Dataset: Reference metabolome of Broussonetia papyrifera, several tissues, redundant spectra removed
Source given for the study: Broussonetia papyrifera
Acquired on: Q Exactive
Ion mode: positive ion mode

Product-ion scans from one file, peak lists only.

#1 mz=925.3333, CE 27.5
81.034[8];
95.050[2];
153.018[2];
193.123[6];
267.159[4];
271.060[100];
285.170[5];
447.093[25]

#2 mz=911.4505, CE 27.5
84.960[10];
98.976[9];
110.976[2];
116.986[4];
124.991[4];
128.986[3];
140.986[3];
143.002[9];
144.981[5];
149.012[2];
161.012[6];
162.992[3];
173.012[2];
182.997[6];
198.958[2];
201.007[6];
240.969[3];
246.958[3];
264.969[10];
282.980[16];
300.990[8];
305.996[2];
317.179[23];
335.189[5];
357.016[3];
358.206[3];
375.027[2];
617.230[100]

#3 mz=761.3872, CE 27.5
55.055[1];
67.055[1];
79.055[1];
81.034[1];
81.071[1];
81.080[1];
95.086[1];
107.086[1];
120.848[1];
161.078[1];
174.951[1];
395.192[1];
535.266[1];
656.135[1];
698.084[1];
761.387[100]

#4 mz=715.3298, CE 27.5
70.818[1];
321.051[1];
455.110[1];
715.330[100]

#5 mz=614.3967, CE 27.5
67.055[18];
79.055[19];
81.070[24];
89.060[20];
91.055[33];
93.071[25];
95.050[38];
105.070[33];
107.086[24];
119.086[31];
121.102[17];
129.070[16];
131.086[23];
133.101[18];
135.081[16];
143.086[45];
145.101[29];
157.102[24];
163.112[17];
171.117[15];
181.102[16];
195.117[16];
273.186[16];
305.175[19];
352.240[42];
384.230[37];
476.292[26];
614.394[100]

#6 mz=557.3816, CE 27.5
81.071[1];
89.060[1];
107.086[1];
133.086[1];
557.382[100]

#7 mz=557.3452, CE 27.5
281.136[100]

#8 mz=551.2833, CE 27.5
61.029[1];
67.055[1];
77.106[1];
79.055[1];
81.071[1];
91.055[1];
107.086[1];
119.086[1];
131.084[1];
181.880[1];
184.073[1];
199.042[1];
229.143[1];
310.944[1];
333.194[1];
389.230[1];
455.203[1];
510.270[1];
551.283[100]

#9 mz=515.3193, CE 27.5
55.055[1];
81.070[1];
93.071[1];
95.086[1];
515.319[100]

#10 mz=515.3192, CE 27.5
55.055[1];
67.055[1];
79.055[1];
81.070[1];
101.018[1];
107.086[1];
203.053[1];
259.081[1];
431.330[1];
480.917[1];
496.504[1];
497.348[1];
515.319[100]

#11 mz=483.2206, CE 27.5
67.055[1];
81.070[1];
147.044[1];
217.159[1];
235.170[1];
321.169[1];
483.221[100]

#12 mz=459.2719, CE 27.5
69.412[3];
413.010[1];
441.252[2];
459.272[100]

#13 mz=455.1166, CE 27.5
69.672[2];
263.062[1];
455.116[100]

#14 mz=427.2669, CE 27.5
55.055[1];
57.034[1];
67.055[2];
70.066[1];
72.082[1];
79.055[1];
81.034[1];
81.071[1];
84.081[1];
85.029[1];
91.055[1];
93.070[1];
95.050[1];
95.086[1];
97.065[1];
105.070[1];
107.086[1];
109.102[1];
119.086[1];
147.117[1];
409.186[1];
427.267[100]

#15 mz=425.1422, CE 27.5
56.966[1];
69.910[2];
70.066[1];
84.081[1];
91.055[1];
98.976[1];
179.038[1];
197.049[1];
205.087[1];
215.058[1];
237.029[1];
293.098[1];
299.121[1];
425.142[100]

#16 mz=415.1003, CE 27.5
85.029[3];
169.918[3];
415.100[100]

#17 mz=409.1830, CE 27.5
70.066[1];
84.081[1];
85.029[1];
86.097[1];
91.055[1];
98.976[1];
120.081[1];
199.083[1];
247.057[1];
409.183[100]

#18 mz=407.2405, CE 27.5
55.055[1];
56.966[1];
67.055[1];
69.071[1];
70.066[1];
70.946[1];
79.055[1];
81.070[1];
85.029[1];
91.055[1];
93.070[1];
95.086[1];
98.976[1];
105.070[1];
107.086[1];
119.086[1];
129.070[1];
131.086[1];
145.102[1];
243.091[1];
267.090[1];
301.294[1];
309.170[1];
407.241[100]

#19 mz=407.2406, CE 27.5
54.965[1];
56.966[1];
67.055[1];
81.071[1];
86.921[1];
109.102[1];
121.102[1];
153.007[1];
278.240[1];
295.151[1];
309.165[1];
345.957[1];
347.154[1];
365.163[1];
407.240[100]

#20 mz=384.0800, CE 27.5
56.966[2];
69.034[4];
73.029[2];
81.034[2];
85.029[7];
97.029[3];
119.019[3];
127.039[3];
147.043[2];
161.029[2];
173.029[2];
191.039[4];
198.030[4];
204.016[2];
260.183[2];
272.067[2];
341.840[2];
384.083[100]

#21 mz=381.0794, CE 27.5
50.333[2];
52.166[2];
60.656[2];
69.464[16];
69.468[4];
77.491[3];
127.456[2];
201.016[4];
381.080[100]

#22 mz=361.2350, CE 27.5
98.207[1];
277.141[1];
361.235[100]

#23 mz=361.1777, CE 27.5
55.055[44];
56.966[68];
67.055[92];
79.055[60];
81.071[100];
85.029[36];
91.055[80];
93.071[72];
95.050[44];
95.086[36];
97.029[32];
105.070[64];
107.086[56];
109.102[72];
119.086[36];
121.102[52];
127.944[28];
145.102[44];
147.045[64];
150.892[32];
183.117[32];
229.252[28];
272.945[40];
273.814[28];
327.267[36];
343.190[56]

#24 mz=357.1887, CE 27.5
79.055[1];
81.070[1];
84.045[1];
95.086[1];
98.976[1];
109.101[1];
119.086[1];
121.101[1];
129.066[1];
130.050[1];
137.060[1];
210.149[1];
307.099[1];
357.189[100]

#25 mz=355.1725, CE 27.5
67.055[1];
69.034[1];
69.071[1];
70.066[1];
79.055[1];
81.034[1];
82.066[1];
84.081[1];
85.029[1];
86.097[1];
93.071[1];
97.065[1];
105.070[1];
121.065[1];
127.040[1];
137.060[1];
143.019[1];
149.060[1];
151.075[1];
161.030[1];
175.076[1];
177.091[1];
201.038[1];
210.149[1];
267.090[1];
305.117[1];
355.173[100]

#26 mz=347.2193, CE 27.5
235.131[1];
249.147[1];
347.219[100]

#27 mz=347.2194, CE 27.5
70.080[2];
149.013[1];
266.146[1];
277.143[1];
347.220[100]

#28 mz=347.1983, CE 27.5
51.001[28];
55.055[33];
66.939[25];
81.071[29];
95.086[32];
106.892[27];
121.093[27];
231.107[51];
347.201[100]

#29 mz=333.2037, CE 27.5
235.130[1];
251.125[1];
252.013[1];
285.259[1];
333.204[100]

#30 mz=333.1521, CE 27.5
56.966[1];
70.066[1];
72.081[1];
84.081[1];
86.097[1];
98.976[1];
98.984[2];
120.081[1];
171.099[2];
333.152[100]

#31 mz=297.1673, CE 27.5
67.055[1];
79.055[1];
93.070[1];
148.043[1];
297.167[100]

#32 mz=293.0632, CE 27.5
71.086[2];
293.063[100]

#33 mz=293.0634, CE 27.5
56.606[2];
71.415[4];
72.770[2];
85.654[2];
101.320[2];
129.350[2];
183.797[2];
206.368[2];
293.064[100]

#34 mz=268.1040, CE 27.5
136.062[100];
268.104[8]

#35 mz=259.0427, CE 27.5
56.966[1];
72.081[1];
81.045[1];
95.061[1];
97.029[1];
127.039[1];
143.082[1];
241.155[2];
259.043[100]

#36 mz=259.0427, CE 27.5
86.118[1];
143.082[2];
259.043[100]

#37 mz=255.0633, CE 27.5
56.966[11];
68.929[8];
112.896[88];
171.942[9];
255.063[100]

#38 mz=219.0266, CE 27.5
52.664[20];
54.462[18];
54.734[22];
57.655[19];
60.626[20];
71.198[49];
89.593[21];
94.066[34];
98.976[22];
115.436[22];
121.332[25];
219.026[100]

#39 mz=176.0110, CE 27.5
132.021[100];
176.011[30]

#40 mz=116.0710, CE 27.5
70.066[100];
116.071[16]

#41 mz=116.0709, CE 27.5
70.066[100];
116.071[16]

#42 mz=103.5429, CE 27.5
56.966[7];
58.962[7];
60.959[20];
62.025[4];
71.030[36];
72.029[2];
80.035[32];
81.015[9];
81.034[4];
82.014[40];
83.015[3];
84.012[3];
90.020[2];
92.035[8];
100.025[100];
101.009[8];
101.026[10];
102.022[6]
